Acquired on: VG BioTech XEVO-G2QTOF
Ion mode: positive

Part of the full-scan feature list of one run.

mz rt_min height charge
408.012 2.66 2.0e2 -
726.209 2.66 1.8e2 -
661.245 2.66 1.7e2 -
728.210 2.66 1.2e2 -
456.139 2.66 1.2e2 -
179.030 2.67 4.6e2 -
762.103 2.67 4.3e2 -
660.259 2.67 3.9e2 -
137.058 2.67 3.5e2 -
167.070 2.67 2.5e2 -
135.043 2.67 2.1e2 -
151.075 2.67 2.0e2 -
515.138 2.67 1.9e2 -
125.061 2.67 1.2e2 -
353.080 2.69 6.8e2 -
165.053 2.69 6.8e2 -
145.030 2.69 6.4e2 -
133.028 2.69 4.8e2 -
288.021 2.69 3.8e2 -
337.084 2.69 3.4e2 -
357.115 2.69 3.4e2 -
762.133 2.69 2.8e2 -
400.154 2.69 2.7e2 -
871.251 2.69 2.5e2 -
242.136 2.69 2.0e2 -
398.151 2.69 1.3e2 -
101.096 2.69 1.2e2 -
1116.201 2.70 6.1e2 -
325.089 2.70 5.0e2 -
1115.216 2.70 3.4e2 -
601.082 2.70 2.5e2 -
551.121 2.70 2.4e2 2
711.182 2.70 2.0e2 -
383.063 2.70 1.7e2 -
357.104 2.71 5.7e2 -
354.093 2.71 3.2e2 -
495.236 2.71 2.4e2 -
335.070 2.71 2.0e2 -
728.669 2.71 2.0e2 -
328.129 2.71 1.4e2 -
111.045 2.71 1.3e2 -
148.061 2.71 1.2e2 -
287.118 2.72 5.3e2 -
346.133 2.72 5.0e2 -
374.076 2.72 1.5e2 -
225.148 2.72 1.3e2 -
207.135 2.73 2.7e2 -
662.175 2.77 6.9e2 -
517.139 2.77 6.9e2 -
273.054 2.77 3.1e2 -
674.134 2.77 3.1e2 -
803.119 2.77 1.5e2 -
274.104 2.77 1.5e2 -
193.063 2.77 1.2e2 -
726.221 2.78 2.4e2 -
677.171 2.78 1.4e2 -
675.170 2.80 2.4e2 -
162.052 2.80 2.0e2 -
690.173 2.80 1.7e2 -
707.168 2.81 6.4e2 -
674.155 2.81 5.6e2 -
169.977 2.81 2.1e2 -
357.049 2.81 1.3e2 -
659.171 2.83 3.0e2 -
273.059 2.83 2.9e2 -
182.078 2.83 1.7e2 -
157.047 2.83 1.5e2 -
149.095 2.83 1.4e2 -
121.063 2.84 3.5e2 -
1417.391 2.84 3.4e2 -
705.159 2.84 3.1e2 -
692.152 2.84 2.5e2 -
736.160 2.84 2.4e2 -
474.272 2.84 1.4e2 -
295.057 2.86 6.0e2 -
708.176 2.86 4.3e2 -
167.068 2.86 1.5e2 -
181.086 2.90 2.7e2 -
512.249 2.90 2.1e2 -
689.157 2.90 1.3e2 -
177.054 2.91 1.8e2 -
448.125 2.91 1.6e2 -
768.177 2.91 1.1e2 -
183.065 2.93 4.9e2 -
266.162 2.93 2.1e2 -
515.205 2.93 1.3e2 -
693.208 2.94 3.8e2 -
811.186 2.94 3.5e2 -
465.125 2.94 2.9e2 -
723.196 2.94 1.8e2 -
403.201 2.96 1.3e2 -
205.120 2.96 4.2e2 -
213.116 2.96 1.5e2 -
417.213 2.96 1.5e2 -
707.188 2.97 5.5e2 1
209.155 2.97 3.9e2 -
236.147 2.97 1.8e2 -
295.100 2.97 1.3e2 -
207.138 2.98 2.4e2 -
674.144 2.98 2.0e2 -
182.983 2.98 1.7e2 -
127.039 2.98 1.6e2 -
476.258 2.98 1.4e2 -
323.122 2.99 3.7e2 -
389.160 2.99 1.8e2 -
186.959 2.99 1.8e2 -
128.951 2.99 1.6e2 -
691.172 2.99 5.4e2 -
165.087 2.99 3.9e2 -
139.038 2.99 3.9e2 -
388.208 2.99 1.2e2 -
675.186 3.00 4.1e2 -
225.151 3.00 3.6e2 -
223.127 3.00 1.9e2 -
598.187 3.00 1.6e2 -
171.993 3.00 1.5e2 -
323.135 3.00 1.5e2 -
660.178 3.03 5.8e2 1
130.159 3.03 3.2e2 -
579.206 3.03 2.9e2 -
499.127 3.03 2.0e2 -
675.208 3.03 1.6e2 -
384.162 3.04 2.2e2 -
153.127 3.06 1.3e2 -
148.061 3.06 1.2e2 -
173.133 3.07 6.6e2 -
398.203 3.07 5.9e2 -
391.099 3.07 2.4e2 -
182.989 3.07 1.8e2 -
288.019 3.07 1.3e2 -
707.177 3.09 3.5e2 -
762.123 3.09 1.7e2 -
693.228 3.09 1.3e2 -
393.066 3.11 5.5e2 -
395.057 3.11 2.3e2 -
426.225 3.11 1.8e2 -
111.045 3.11 1.7e2 -
705.202 3.11 1.3e2 -
693.199 3.13 4.9e2 -
419.132 3.13 3.2e2 -
586.247 3.13 2.4e2 -
761.219 3.13 1.8e2 -
130.051 3.13 1.3e2 -
197.114 3.17 3.5e2 -
227.165 3.18 5.2e2 -
660.168 3.18 4.1e2 -
325.072 3.18 1.4e2 -
510.268 3.19 2.5e2 -
965.259 3.19 1.6e2 -
113.096 3.19 1.2e2 -
362.123 3.21 6.3e2 -
187.134 3.21 3.3e2 -
169.121 3.21 2.4e2 -
393.124 3.21 2.2e2 -
151.112 3.21 1.4e2 -
515.112 3.21 1.2e2 -
916.230 3.22 3.9e2 -
330.481 3.22 3.5e2 -
470.234 3.22 3.1e2 -
440.146 3.24 4.9e2 -
309.095 3.24 3.6e2 -
186.056 3.24 2.0e2 -
625.293 3.25 7.2e2 -
223.063 3.25 3.9e2 -
417.202 3.25 2.0e2 -
145.048 3.29 6.4e2 -
127.038 3.29 6.2e2 -
163.060 3.29 4.7e2 -
133.049 3.29 4.5e2 -
85.027 3.29 3.9e2 -
464.210 3.29 2.9e2 -
91.053 3.29 2.8e2 -
155.106 3.29 1.7e2 -
220.061 3.31 6.9e2 -
369.198 3.31 1.7e2 -
626.299 3.32 5.9e2 -
473.241 3.32 5.5e2 -
641.284 3.32 3.8e2 -
608.301 3.32 3.7e2 -
609.304 3.32 3.3e2 -
128.951 3.32 1.6e2 -
723.215 3.32 1.4e2 -
301.126 3.32 1.3e2 -
391.075 3.33 5.5e2 -
207.063 3.33 5.4e2 -
470.226 3.33 4.5e2 -
157.049 3.33 2.3e2 -
146.059 3.33 2.2e2 -
255.159 3.33 1.7e2 -
395.074 3.34 4.5e2 -
209.116 3.34 3.6e2 -
225.076 3.34 3.0e2 -
471.234 3.34 2.6e2 -
194.054 3.34 2.0e2 -
658.149 3.34 1.9e2 -
463.174 3.34 1.9e2 -
429.173 3.34 1.2e2 -
196.068 3.34 4.9e2 -
227.125 3.34 3.6e2 -
1219.304 3.34 2.8e2 -
